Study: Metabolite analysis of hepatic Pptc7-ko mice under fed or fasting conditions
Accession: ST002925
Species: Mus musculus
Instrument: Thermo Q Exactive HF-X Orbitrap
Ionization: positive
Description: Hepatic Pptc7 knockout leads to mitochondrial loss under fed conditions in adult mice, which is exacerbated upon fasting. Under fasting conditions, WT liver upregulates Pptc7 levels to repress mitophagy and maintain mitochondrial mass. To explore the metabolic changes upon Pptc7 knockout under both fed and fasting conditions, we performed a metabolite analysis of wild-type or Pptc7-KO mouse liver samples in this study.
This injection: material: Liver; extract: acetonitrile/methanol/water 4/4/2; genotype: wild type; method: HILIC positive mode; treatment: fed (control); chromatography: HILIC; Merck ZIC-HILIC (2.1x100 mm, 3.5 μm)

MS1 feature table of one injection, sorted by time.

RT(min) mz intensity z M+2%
10.76 169.058 2.6e6 - -
10.76 346.046 2.1e6 - -
10.76 659.138 9.9e5 1 -
10.76 790.103 6.5e5 1 -
10.76 357.165 5.2e5 - -
10.76 173.092 4.1e5 - -
10.76 197.103 3.5e5 - -
10.76 226.049 3.2e5 - -
10.77 275.160 1.4e6 1 -
10.77 205.082 1.4e6 - -
10.77 120.102 1.2e6 - -
10.77 104.071 1.0e6 - -
10.77 234.097 8.7e5 - -
10.77 252.107 6.8e5 - -
10.77 352.054 6.8e5 - -
10.77 166.053 6.5e5 - -
10.77 178.107 3.4e5 - -
10.77 145.061 3.2e5 - -
10.78 233.113 2.1e6 - -
10.78 170.092 2.0e6 - -
10.78 134.117 1.9e6 - -
10.78 190.118 1.5e6 - -
10.78 269.149 1.1e6 - -
10.78 133.074 1.0e6 - -
10.78 721.505 9.6e5 - -
10.78 620.099 7.6e5 1 -
10.78 255.064 6.6e5 - -
10.78 241.048 5.8e5 - -
10.78 191.040 4.6e5 - -
10.78 473.264 3.7e5 - -
10.78 224.112 3.1e5 - -
10.78 708.510 3.1e5 1 -
10.78 150.112 3.1e5 - -
10.80 375.053 5.1e5 - -
10.80 240.095 3.3e5 - -
10.81 218.113 1.7e6 - -
10.81 74.097 1.2e6 - -
10.81 146.525 1.1e6 - -
10.81 145.660 1.1e6 - -
10.81 314.159 8.7e5 - -
10.81 177.039 8.0e5 - -
10.81 370.097 7.4e5 - -
10.81 104.993 5.1e5 - -
10.82 86.060 3.8e6 - -
10.82 128.082 2.6e6 1 -
10.82 130.061 1.9e6 - -
10.82 87.044 1.1e6 - -
10.82 150.094 9.7e5 - -
10.82 224.069 6.1e5 - -
10.82 130.159 3.9e5 - -
10.82 263.171 3.8e5 - -
10.82 808.537 3.4e5 - -
10.84 319.149 3.0e6 1 -
10.84 145.662 6.4e5 - -
10.84 896.126 3.3e5 - -
10.84 97.076 3.3e5 - -
10.85 386.216 1.9e6 1 -
10.85 360.201 1.6e6 1 -
10.85 380.154 1.2e6 - -
10.85 347.155 9.1e5 1 -
10.85 874.144 7.8e5 1 -
10.85 261.126 6.8e5 - -
10.85 766.515 6.4e5 1 -
10.85 291.118 5.3e5 - -
10.85 381.158 5.3e5 - -
10.85 87.056 4.6e5 - -
10.85 251.123 3.8e5 - -
10.85 713.130 3.2e5 - -
10.86 97.029 2.5e6 - -
10.86 809.010 1.7e6 1 8
10.86 426.991 1.3e6 - -
10.86 567.061 8.1e5 - -
10.86 611.025 7.5e5 - -
10.86 642.093 7.4e5 - -
10.86 699.114 6.9e5 - -
10.86 278.123 4.3e5 - -
10.86 310.132 4.2e5 - -
10.86 605.016 3.5e5 - -
10.86 576.073 3.5e5 - -
10.86 307.032 3.3e5 - -
10.86 332.156 3.1e5 - -
10.86 415.211 3.0e5 - -
10.86 214.107 3.3e5 - -
10.87 187.107 2.2e6 1 -
10.87 247.128 8.0e5 - -
10.87 150.076 6.8e5 - -
10.88 552.062 3.4e6 1 -
10.88 219.097 1.5e6 1 -
10.88 144.102 1.3e6 - -
10.88 85.029 1.1e6 - -
10.88 131.034 9.1e5 - -
10.88 80.050 8.8e5 - -
10.88 270.064 7.2e5 - -
10.88 672.104 6.4e5 - -
10.88 130.146 5.6e5 - -
10.88 172.060 4.8e5 - -
10.88 107.061 3.2e5 - -
10.89 149.057 2.0e6 - -
10.89 810.505 1.3e6 1 12
10.89 148.502 8.9e5 - -
